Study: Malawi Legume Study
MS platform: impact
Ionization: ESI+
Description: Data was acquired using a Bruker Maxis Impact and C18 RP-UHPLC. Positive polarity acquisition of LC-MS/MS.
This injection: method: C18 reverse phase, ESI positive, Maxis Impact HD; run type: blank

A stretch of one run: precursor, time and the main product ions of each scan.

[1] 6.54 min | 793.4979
STRONG, > 50 %: m/z 793.497
MEDIUM, 10–50 %: m/z 87.044,747.481,789.544
WEAK, ≤ 10 %: m/z 184.075,189.057,299.147,306.838,515.315,551.270,695.030,710.703,735.436,748.524

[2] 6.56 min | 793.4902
STRONG, > 50 %: m/z 793.501
MEDIUM, 10–50 %: m/z 184.072,538.517,791.543
WEAK, ≤ 10 %: m/z 168.036,177.027,184.045,270.996,342.238,630.232,773.070,789.538,790.155,790.582

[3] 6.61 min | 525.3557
STRONG, > 50 %: m/z 525.357
MEDIUM, 10–50 %: m/z 81.032,117.094,133.086,155.012,173.023,221.138,327.198,339.292,341.307,509.405,522.346
WEAK, ≤ 10 %: m/z 374.213,509.379

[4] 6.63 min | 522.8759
STRONG, > 50 %: m/z 117.088,186.126,341.309
MEDIUM, 10–50 %: m/z 127.085,168.039,173.013,176.131,183.212,225.047,252.193,263.828,342.312,455.012,509.404

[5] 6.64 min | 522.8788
STRONG, > 50 %: m/z 117.093
MEDIUM, 10–50 %: m/z 88.036,98.997,137.100,175.136,186.128,191.056,215.150,273.194,313.197,341.310,419.013,421.275,520.231

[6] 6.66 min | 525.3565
STRONG, > 50 %: m/z 525.355
MEDIUM, 10–50 %: m/z 341.309,509.414
WEAK, ≤ 10 %: m/z 89.063,133.087,186.126,215.124,226.949,244.158,282.172,327.218,339.294,509.312,514.871

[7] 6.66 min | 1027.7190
STRONG, > 50 %: m/z 1027.722
WEAK, ≤ 10 %: m/z 79.942,157.111,169.031,189.111,195.005,238.903,448.936,467.052,467.225,551.296,734.237,953.981,1026.041

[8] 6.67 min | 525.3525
STRONG, > 50 %: m/z 525.357
WEAK, ≤ 10 %: m/z 88.039,89.058,117.086,157.108,158.119,175.134,193.142,215.144,260.061,327.215,341.320,342.303,509.399

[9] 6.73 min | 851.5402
STRONG, > 50 %: m/z 851.529
MEDIUM, 10–50 %: m/z 847.607
WEAK, ≤ 10 %: m/z 235.965,337.114,342.247,592.718,598.960,713.877,743.862,805.530,807.558,848.540,848.602,849.595

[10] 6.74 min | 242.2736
STRONG, > 50 %: m/z 85.102
MEDIUM, 10–50 %: m/z 184.002,195.985,202.086

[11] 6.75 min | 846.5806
STRONG, > 50 %: m/z 846.585
MEDIUM, 10–50 %: m/z 87.044,184.075,203.126,290.189,296.266,706.522,758.851,805.518
WEAK, ≤ 10 %: m/z 141.094,502.933,657.485,727.585,780.923

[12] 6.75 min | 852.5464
STRONG, > 50 %: m/z 852.551
MEDIUM, 10–50 %: m/z 130.996,131.032,140.067,337.107,420.970,478.255,491.168,533.154,577.492,664.783,757.091,805.525,849.573

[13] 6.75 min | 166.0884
STRONG, > 50 %: m/z 124.087
WEAK, ≤ 10 %: m/z 82.946,84.042,85.042,125.090,125.986,143.996

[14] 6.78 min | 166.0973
STRONG, > 50 %: m/z 124.088,166.100
MEDIUM, 10–50 %: m/z 84.962
WEAK, ≤ 10 %: m/z 85.047,102.972,107.063,121.093,147.857,148.088,149.071,150.063,162.014

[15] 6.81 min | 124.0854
STRONG, > 50 %: m/z 124.088
WEAK, ≤ 10 %: m/z 82.064,83.061,115.966

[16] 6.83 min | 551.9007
STRONG, > 50 %: m/z 117.092,543.383
MEDIUM, 10–50 %: m/z 128.953,157.122,175.134,201.055,235.182,247.124,255.048,291.217,337.102,493.409,517.356,543.896

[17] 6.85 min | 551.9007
STRONG, > 50 %: m/z 117.090,175.138,244.165,273.194
MEDIUM, 10–50 %: m/z 80.909,175.108,176.138,273.694,291.217,446.254,472.297,485.355,489.104,544.880

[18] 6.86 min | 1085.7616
STRONG, > 50 %: m/z 1085.766
MEDIUM, 10–50 %: m/z 311.943,539.371
WEAK, ≤ 10 %: m/z 120.918,140.070,454.800,468.857,577.324,619.997,777.612,796.993,814.796,893.204,1083.816

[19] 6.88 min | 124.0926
STRONG, > 50 %: m/z 124.089
WEAK, ≤ 10 %: m/z 83.059,84.045,84.960,109.058

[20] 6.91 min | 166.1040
STRONG, > 50 %: m/z 124.088
MEDIUM, 10–50 %: m/z 84.961
WEAK, ≤ 10 %: m/z 80.951,81.045,121.075,125.075,143.993,150.085,151.012

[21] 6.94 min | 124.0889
STRONG, > 50 %: m/z 124.088
WEAK, ≤ 10 %: m/z 83.064,84.043,84.055,98.060,115.964

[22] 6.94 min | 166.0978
STRONG, > 50 %: m/z 124.088,166.102
MEDIUM, 10–50 %: m/z 125.074,150.052
WEAK, ≤ 10 %: m/z 83.059,84.962,111.045,111.082,126.074,149.097

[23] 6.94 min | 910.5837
STRONG, > 50 %: m/z 910.597
MEDIUM, 10–50 %: m/z 805.515,863.589,864.568
WEAK, ≤ 10 %: m/z 89.057,232.069,564.805,634.950,687.003,719.512,758.601,814.354,833.520,864.608

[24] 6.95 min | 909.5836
STRONG, > 50 %: m/z 909.593
MEDIUM, 10–50 %: m/z 906.646
WEAK, ≤ 10 %: m/z 87.045,135.004,136.924,178.974,188.102,371.243,777.770,796.788,812.752,824.171,863.564,905.639

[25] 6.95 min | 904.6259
STRONG, > 50 %: m/z 904.628
MEDIUM, 10–50 %: m/z 87.043,117.081,197.007,207.014,320.975,389.002,394.661,504.483,811.811,863.576,864.583,896.775,902.590

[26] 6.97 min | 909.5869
STRONG, > 50 %: m/z 909.583
MEDIUM, 10–50 %: m/z 863.579
WEAK, ≤ 10 %: m/z 204.089,265.020,345.086,357.190,465.235,629.543,864.558,864.591,870.998,898.391,905.620,906.636

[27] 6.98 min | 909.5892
STRONG, > 50 %: m/z 909.587
WEAK, ≤ 10 %: m/z 87.044,136.925,138.163,203.133,233.170,304.824,342.964,468.873,558.895,736.505,863.576,905.643,907.624

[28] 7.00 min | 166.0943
STRONG, > 50 %: m/z 124.087
MEDIUM, 10–50 %: m/z 105.069,148.088,151.014
WEAK, ≤ 10 %: m/z 84.946,84.964,107.060,107.964,124.030,124.114,125.072,125.988,144.002,149.075

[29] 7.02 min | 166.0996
STRONG, > 50 %: m/z 124.090,166.102
MEDIUM, 10–50 %: m/z 82.027,84.960
WEAK, ≤ 10 %: m/z 81.043,83.060,84.044,120.072,125.089,144.000

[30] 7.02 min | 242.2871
STRONG, > 50 %: m/z 242.289
WEAK, ≤ 10 %: m/z 125.036,134.012,182.157
